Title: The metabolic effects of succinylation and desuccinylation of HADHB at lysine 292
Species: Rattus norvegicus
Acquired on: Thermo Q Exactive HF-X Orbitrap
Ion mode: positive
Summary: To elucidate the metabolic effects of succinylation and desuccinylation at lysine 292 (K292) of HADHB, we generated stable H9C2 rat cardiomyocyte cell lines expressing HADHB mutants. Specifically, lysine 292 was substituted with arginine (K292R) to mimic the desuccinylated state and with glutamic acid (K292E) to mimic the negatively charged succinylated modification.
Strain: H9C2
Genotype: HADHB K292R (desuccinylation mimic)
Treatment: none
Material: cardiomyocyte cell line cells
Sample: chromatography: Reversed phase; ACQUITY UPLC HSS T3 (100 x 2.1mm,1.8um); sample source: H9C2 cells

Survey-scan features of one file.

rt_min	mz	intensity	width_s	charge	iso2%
5.97	193.1224	1.3e6	19	-	-
5.97	162.1358	1.2e6	6	-	-
5.98	413.3202	4.4e6	6	1	-
5.98	246.1587	3.9e6	4	-	-
5.98	219.1869	3.6e6	4	-	-
5.98	355.2637	3.4e6	4	-	-
5.98	225.1483	3.4e6	7	-	-
5.98	429.3399	3.3e6	6	-	-
5.98	313.2153	3.3e6	6	-	-
5.98	93.6266	3.3e6	4	-	-
5.98	473.3545	2.7e6	6	-	-
5.98	227.1429	2.7e6	4	-	-
5.98	232.1693	2.7e6	4	-	-
5.98	486.3744	2.2e6	4	-	-
5.98	246.6500	2.1e6	6	-	-
5.98	647.4397	1.9e6	3	-	-
5.98	157.1011	1.8e6	3	-	-
5.98	206.6646	1.7e6	4	-	-
5.98	93.0680	1.7e6	6	-	-
5.98	458.3770	1.6e6	7	-	-
5.98	347.1468	1.5e6	4	-	-
5.98	94.5768	1.5e6	5	-	-
5.98	205.1225	1.5e6	6	-	-
5.98	313.2362	1.3e6	23	-	-
5.99	551.2908	6.1e6	7	-	-
5.99	267.1627	4.0e6	7	-	-
5.99	923.6115	2.3e6	4	-	-
5.99	383.1710	2.0e6	4	-	-
5.99	309.2049	1.4e6	20	-	-
5.99	719.5352	1.3e6	5	-	-
6.01	400.1962	5.9e6	5	-	-
6.01	249.1487	3.4e6	5	-	-
6.01	141.0913	3.4e6	5	-	-
6.01	405.1529	2.9e6	4	-	-
6.01	373.2738	2.0e6	6	-	-
6.01	131.0856	1.6e6	7	-	-
6.01	115.0755	1.4e6	25	-	-
6.01	130.5333	1.2e6	47	-	-
6.01	150.0269	1.1e6	23	-	-
6.01	114.0553	8.8e5	14	-	-
6.02	275.1855	3.6e6	5	-	-
6.02	159.1170	2.9e6	7	-	-
6.02	249.2063	2.5e6	4	-	-
6.02	297.1677	2.0e6	4	-	-
6.02	231.1379	1.5e6	5	-	-
6.02	224.1283	1.3e6	14	-	-
6.03	233.1178	5.4e6	4	-	-
6.03	177.1271	2.3e6	4	-	-
6.03	168.1385	2.2e6	3	-	-
6.03	236.1734	1.4e6	5	-	-
6.03	430.1947	1.0e6	8	-	-
6.03	143.0339	8.9e5	17	-	-
6.04	84.0581	2.2e6	105	-	-
6.04	181.1223	1.7e6	17	-	-
6.04	153.0407	1.2e6	16	-	-
6.04	260.1681	9.4e5	12	-	-
6.04	167.1067	9.4e5	11	-	-
6.04	153.0913	9.2e5	6	-	-
6.04	114.0168	9.0e5	8	-	-
6.04	283.1903	8.6e5	6	-	-
6.06	298.2732	9.2e6	8	1	-
6.06	325.1683	2.5e6	7	-	-
6.06	299.3051	2.0e6	7	-	-
6.06	278.1750	1.8e6	3	-	-
6.06	131.1179	1.2e6	20	-	-
6.06	133.5302	9.5e5	8	-	-
6.06	200.2370	8.1e5	5	-	-
6.07	94.0658	8.0e6	80	-	-
6.07	84.0812	5.9e6	33	-	-
6.07	447.2020	2.6e6	7	-	-
6.07	581.3111	1.1e6	20	-	-
6.07	406.3521	1.1e6	5	-	-
6.07	171.1378	1.1e6	16	-	-
6.07	572.2994	8.1e5	14	-	-
6.08	731.5356	4.5e6	10	-	-
6.08	286.2743	3.6e6	7	1	-
6.08	369.3522	3.6e6	31	-	-
6.08	725.5295	3.5e6	5	-	-
6.08	729.5953	2.9e6	10	-	-
6.08	268.2626	2.5e6	8	-	-
6.08	610.1864	1.5e6	16	1	-
6.08	251.2009	1.5e6	16	-	-
6.08	353.2317	1.4e6	8	-	-
6.08	136.1123	1.1e6	13	-	-
6.08	89.0601	1.1e6	20	-	-
6.08	151.0617	1.1e6	17	-	-
6.08	179.1433	9.3e5	8	-	-
6.08	310.1138	8.3e5	14	-	-
6.08	183.1744	7.7e5	5	-	-
6.09	429.1902	3.1e6	14	-	-
6.09	379.0275	2.7e6	8	-	-
6.09	258.2062	2.2e6	5	-	-
6.09	99.0446	1.1e6	20	-	-
6.09	296.1311	1.0e6	4	-	-
6.09	195.0652	1.0e6	18	-	-
6.09	81.0535	8.3e5	16	-	-
6.09	401.2659	8.1e5	5	-	-
6.09	222.0554	7.5e5	4	-	-
6.11	265.1792	1.5e6	11	-	-
6.11	213.1967	1.4e6	4	-	-
6.11	146.0812	1.2e6	23	-	-
6.11	536.1647	1.1e6	6	-	-
6.11	195.1225	1.0e6	22	-	-
6.11	166.1230	8.8e5	8	-	-
6.11	301.1419	8.3e5	5	-	-
6.11	726.5479	7.5e5	4	-	-
6.12	454.2928	1.3e6	8	-	-
6.13	217.1221	4.7e6	4	-	-
6.13	731.5453	4.5e6	8	-	-
6.13	242.2112	2.1e6	5	-	-
6.13	302.2711	1.9e6	7	-	-
6.13	832.5779	1.6e6	8	-	-
6.13	268.9981	1.2e6	21	-	-
6.13	241.1043	9.1e5	4	-	-
6.13	99.0809	8.5e5	10	-	-
6.13	307.1893	7.7e5	11	-	-
6.13	133.0329	7.6e5	15	-	-
6.14	123.1169	4.2e6	5	-	-
6.14	191.1070	2.2e6	4	-	-
6.14	400.7644	2.0e6	16	-	-
6.14	169.1223	2.0e6	6	-	-
6.14	95.0608	1.6e6	76	-	-
6.14	306.1918	1.1e6	3	-	-
6.14	122.0603	8.1e5	9	-	-
6.16	475.2383	6.4e6	5	1	-
6.16	267.1951	3.1e6	12	-	-
6.16	213.1484	1.0e6	5	-	-
6.17	466.2917	2.2e6	11	1	-
6.17	179.1069	7.3e5	5	-	-
6.18	448.2325	5.4e6	5	1	-
6.18	346.3321	4.6e6	7	1	-
6.18	177.0550	1.3e6	4	-	-
6.18	223.0963	1.2e6	5	-	-
6.18	299.1385	1.1e6	3	-	-
6.18	285.2061	1.1e6	16	-	-
6.19	286.3108	3.9e6	7	-	-
6.19	372.2428	1.9e6	6	-	-
6.19	601.3361	1.6e6	20	-	-
6.19	498.2821	1.6e6	20	-	-
6.19	315.1434	1.4e6	13	-	-
6.19	130.1592	1.3e6	34	-	-
6.19	544.2517	1.2e6	7	-	-
6.19	186.0763	1.1e6	4	-	-
6.19	419.3155	8.1e5	7	-	-
6.19	370.2962	7.3e5	5	-	-
6.21	270.2067	8.2e6	5	-	-
6.21	113.0603	4.5e6	5	-	-
6.21	275.1615	3.9e6	6	-	-
6.21	217.1594	3.2e6	11	-	-
6.21	275.1862	3.2e6	5	-	-
6.21	432.2401	3.1e6	4	-	-
6.21	297.1676	3.0e6	5	-	-
6.21	460.2703	2.9e6	5	-	-
6.21	832.5899	2.1e6	6	-	-
6.21	583.3250	2.0e6	25	-	-
6.21	437.1934	1.7e6	3	-	-
6.21	298.2375	1.7e6	4	-	-
6.21	81.0453	1.0e6	21	-	-
6.21	207.1747	9.4e5	11	-	-
6.21	146.0963	9.3e5	4	-	-
6.21	146.9804	8.2e5	11	-	-
6.22	137.0961	2.1e6	19	-	-
6.22	260.2378	2.1e6	9	-	-
6.22	291.1589	1.5e6	6	-	-
6.22	293.2106	9.3e5	14	-	-
6.22	127.0756	7.9e5	8	-	-
6.23	258.2795	5.2e6	9	1	-
6.23	729.5857	4.5e6	6	-	-
6.23	676.5392	2.1e6	12	-	-
6.23	184.0971	1.3e6	4	-	-
6.23	765.5230	1.2e6	12	-	-
6.23	338.1765	1.1e6	6	-	-
6.23	704.6351	9.2e5	5	-	-
6.23	611.1828	8.2e5	4	-	-
6.23	97.0402	7.8e5	7	-	-
6.24	115.0868	2.0e6	65	-	-
6.24	606.3216	1.1e6	3	-	-
6.24	284.2948	1.0e6	12	-	-
6.24	253.2160	8.3e5	5	-	-
6.24	498.3836	8.2e5	4	-	-
6.26	303.1743	7.6e6	5	1	-
6.26	274.1842	3.7e6	10	-	-
6.26	311.1862	1.4e6	4	-	-
6.26	274.7361	1.3e6	11	-	-
6.26	239.1639	1.3e6	28	-	-
6.26	342.3080	9.4e5	16	-	-
6.27	331.0018	8.8e6	7	-	-
6.27	249.1488	2.9e6	6	-	-
6.27	235.1329	1.4e6	5	-	-
6.27	93.0704	8.1e5	9	-	-
6.27	102.0666	7.7e5	9	-	-
6.28	231.1376	4.6e6	5	-	-
6.28	252.9969	2.5e6	6	-	-
6.28	174.9923	1.3e6	5	-	-
6.28	302.2148	1.2e6	5	-	-
6.28	332.9993	1.1e6	3	-	-
6.28	316.2861	9.5e5	3	-	-
6.29	251.0000	4.3e6	5	-	-
6.29	147.0804	4.2e6	4	-	-
6.29	255.1950	4.0e6	6	-	-
6.29	339.2901	3.7e6	25	1	-
6.29	438.3520	2.2e6	10	-	-
6.29	362.3068	2.1e6	4	-	-
6.29	202.9695	1.6e6	23	-	-
6.29	272.2223	1.4e6	4	-	-
6.29	313.2744	1.1e6	14	-	-
6.29	177.0908	9.5e5	5	-	-
6.29	249.1852	8.6e5	16	-	-
6.29	374.3639	8.2e5	6	-	-
6.31	237.1846	6.0e6	7	1	-
6.31	361.2990	5.2e6	6	-	-
6.31	368.1101	4.9e6	4	-	-
6.31	528.3084	3.8e6	25	1	-
6.31	295.2603	3.6e6	9	-	-
6.31	212.2011	2.6e6	4	-	-
6.31	277.1783	2.1e6	6	-	-
6.31	548.2950	1.4e6	16	-	-
6.31	108.0449	1.2e6	22	-	-
6.31	599.5039	1.0e6	7	-	-
6.31	201.1488	9.6e5	4	-	-
6.31	432.3538	9.2e5	4	-	-
6.31	189.6381	8.5e5	4	-	-
6.31	313.2361	8.3e5	13	-	-
6.32	525.3048	4.1e6	20	-	-
6.32	480.3069	3.7e6	11	1	-
6.32	344.2625	3.6e6	30	1	-
6.32	453.1875	3.4e6	4	-	-
6.32	264.2682	2.1e6	7	-	-
6.32	482.3614	1.5e6	21	-	-
6.32	140.0685	1.5e6	21	-	-
6.32	83.0667	1.3e6	4	-	-
6.32	277.2162	1.1e6	16	-	-
6.33	298.1373	5.7e6	7	-	-
6.33	719.5448	5.4e6	12	-	-
6.33	341.3056	4.2e6	31	-	-
6.33	229.0862	3.4e6	4	-	-
6.33	252.2685	2.9e6	7	-	-
6.33	279.1224	2.6e6	8	-	-
6.33	387.1923	2.6e6	4	-	-
6.33	213.1852	2.2e6	4	-	-
6.33	413.1949	1.7e6	7	-	-
6.33	610.3159	1.6e6	4	-	-
6.33	146.0964	1.5e6	7	-	-
6.33	125.0001	1.5e6	12	-	-
6.33	256.2995	1.4e6	20	-	-
6.33	179.1068	1.3e6	4	-	-
6.33	476.3692	1.2e6	15	-	-
6.33	371.3260	8.2e5	4	-	-
6.34	448.2312	6.7e6	4	1	-
6.34	426.2600	6.2e6	4	-	-
6.34	272.2951	3.9e6	13	-	-
6.34	195.1378	3.6e6	4	-	-
6.34	214.2533	2.8e6	13	-	-
6.34	219.1379	2.8e6	7	-	-
6.34	726.5375	2.5e6	13	-	-
6.34	934.7090	1.7e6	4	-	-
6.34	352.2895	1.5e6	13	-	-
6.34	171.0764	1.4e6	23	-	-
6.34	253.1438	1.4e6	8	-	-
6.34	155.1068	1.1e6	19	-	-
6.34	110.0251	1.1e6	16	-	-
6.34	438.2988	9.7e5	11	-	-
6.36	810.6001	4.5e6	9	-	-
6.36	467.3307	3.1e6	27	-	-
6.36	510.3540	1.3e6	23	-	-
6.36	151.0753	1.0e6	7	-	-
6.37	331.0925	7.8e6	6	-	-
6.37	105.0703	6.4e6	12	-	-
6.37	338.1960	5.5e6	7	1	-
6.37	490.2898	3.4e6	4	-	-
6.37	359.2586	3.1e6	8	-	-
6.37	338.3419	2.9e6	29	-	-
6.37	274.1454	2.2e6	4	-	-
6.37	276.2325	2.1e6	5	-	-
6.37	147.1126	1.7e6	34	-	-
6.37	120.0811	1.3e6	28	-	-
6.37	136.9403	1.3e6	48	-	-
6.37	291.2523	1.3e6	8	-	-
6.37	494.3596	1.2e6	22	-	-
6.37	113.0964	1.1e6	8	-	-
6.38	118.0652	9.3e6	8	-	-
6.38	846.4436	9.0e6	4	1	-
6.38	531.2736	8.1e6	4	1	-
6.38	115.0543	5.4e6	5	-	-
6.38	117.0703	3.5e6	6	-	-
6.38	397.2014	3.3e6	5	-	-
6.38	161.0596	2.8e6	4	-	-
6.38	890.6802	2.5e6	21	-	-
6.38	679.5153	2.4e6	12	-	-
6.38	420.3412	2.3e6	5	-	-
6.38	129.0546	1.2e6	4	-	-
6.39	492.3063	6.7e6	8	1	-
6.39	132.0809	2.9e6	5	-	-
6.39	103.8003	2.9e6	5	-	-
6.39	295.1182	2.7e6	5	-	-
6.39	793.5909	2.6e6	11	-	-
6.39	267.1586	2.3e6	6	-	-
6.39	715.5016	2.0e6	4	-	-
6.39	144.0805	1.8e6	7	-	-
6.39	272.2580	1.6e6	5	-	-
6.39	106.0654	1.5e6	10	-	-
6.39	117.0744	1.5e6	9	-	-
6.41	256.2264	9.5e6	6	-	-
6.41	453.1650	9.3e6	5	1	-
6.41	726.5487	2.6e6	11	-	-
6.41	295.1897	2.2e6	5	-	-
6.41	710.5147	1.6e6	6	-	-
6.41	550.2642	1.5e6	7	-	-
6.41	583.5065	1.4e6	7	-	-
6.41	93.0704	1.3e6	8	-	-
6.41	273.2979	1.0e6	6	-	-
6.42	107.0857	9.1e6	7	1	-
6.42	282.1418	3.5e6	5	-	-
6.42	252.1224	2.4e6	6	-	-
6.42	103.8046	2.2e6	5	-	-
6.42	104.0624	2.2e6	4	-	-
6.42	176.1066	1.7e6	5	-	-
6.42	165.0758	1.6e6	4	-	-
6.42	151.1480	1.6e6	11	-	-
6.42	769.5519	1.5e6	13	-	-
6.43	186.1847	6.8e6	6	-	-
6.43	810.5908	5.9e6	4	-	-
6.43	299.1491	5.5e6	6	-	-
6.43	527.3213	3.7e6	26	-	-
6.43	288.2528	3.3e6	5	-	-
6.43	311.2578	3.2e6	9	-	-
6.43	208.2065	2.9e6	4	-	-
6.43	221.1534	2.0e6	4	-	-
6.43	251.1646	1.9e6	16	-	-
6.43	719.5975	1.8e6	30	-	-
6.43	736.5198	1.7e6	10	-	-
6.43	239.2007	1.7e6	10	-	-
6.43	96.9222	1.3e6	28	-	-
6.43	83.0862	1.1e6	4	-	-
6.44	125.0961	6.3e6	4	-	-
6.44	268.2273	5.7e6	7	-	-
6.44	767.5735	5.2e6	16	-	-
6.44	284.2951	5.0e6	7	-	-
6.44	121.1014	4.6e6	12	-	-
6.44	291.2429	4.4e6	5	-	-
6.44	149.1324	3.6e6	7	-	-
6.44	279.2317	3.1e6	10	-	-
6.44	740.5160	2.8e6	11	-	-
6.44	358.3684	2.7e6	16	-	-
6.44	328.3206	2.2e6	28	-	-
6.44	476.2767	2.1e6	7	-	-
6.44	183.0802	2.0e6	10	-	-
6.44	727.5686	1.8e6	18	-	-
6.44	120.1020	1.2e6	29	-	-
6.44	401.3421	1.2e6	15	-	-
6.44	167.1431	1.2e6	10	-	-
6.44	87.0620	1.0e6	5	-	-
6.46	546.3211	9.5e6	7	1	-
6.46	518.3239	8.6e6	8	1	-
6.46	550.3890	2.3e6	18	-	-
6.46	778.5331	1.9e6	9	-	-
6.47	297.2420	6.9e6	9	1	-
6.47	307.2472	4.3e6	6	-	-
6.47	355.0705	3.2e6	10	-	-
6.47	820.5880	1.6e6	17	-	-
6.47	101.0715	1.6e6	69	-	-
6.47	529.3141	1.3e6	8	-	-
6.47	89.8411	9.5e5	5	-	-
6.48	373.2550	6.2e6	5	-	-
6.48	468.3453	5.8e6	23	-	-
6.48	718.5935	3.3e6	25	-	-
6.48	203.1797	1.9e6	16	-	-
6.48	891.6798	1.6e6	15	-	-
6.48	396.3316	1.6e6	10	-	-
6.49	398.3251	8.8e6	7	1	-
6.49	219.1745	6.5e6	13	-	-
6.49	203.0707	4.5e6	4	-	-
6.49	500.3780	3.7e6	5	-	-
6.49	324.2735	3.1e6	5	-	-
6.49	198.1855	2.8e6	10	-	-
6.49	129.1276	2.3e6	4	-	-
6.49	327.3368	1.7e6	5	-	-
6.49	454.3288	1.6e6	5	-	-
6.49	146.0187	1.5e6	28	-	-
6.49	314.3408	1.2e6	6	-	-
6.51	351.2726	7.5e6	6	-	-
6.51	191.1063	7.2e6	4	-	-
6.51	456.3519	6.6e6	5	-	-
6.51	215.1063	6.3e6	5	-	-
6.51	410.2660	2.7e6	4	-	-
6.51	111.1170	2.4e6	19	-	-
6.51	278.2475	2.3e6	7	-	-
6.51	254.2113	1.9e6	5	-	-
6.51	256.3000	1.5e6	7	-	-
6.51	119.0902	1.5e6	7	-	-
6.51	259.1665	1.2e6	7	-	-
6.51	454.2899	1.1e6	6	-	-
6.51	146.9801	8.7e5	6	-	-
6.52	343.2857	4.5e6	28	2	-
6.52	395.3001	3.3e6	4	-	-
6.52	417.2820	3.1e6	4	-	-
6.52	846.6544	2.8e6	13	-	-
6.52	522.3568	2.4e6	25	-	-
6.52	439.3220	1.9e6	8	-	-
6.52	452.3128	1.8e6	7	-	-
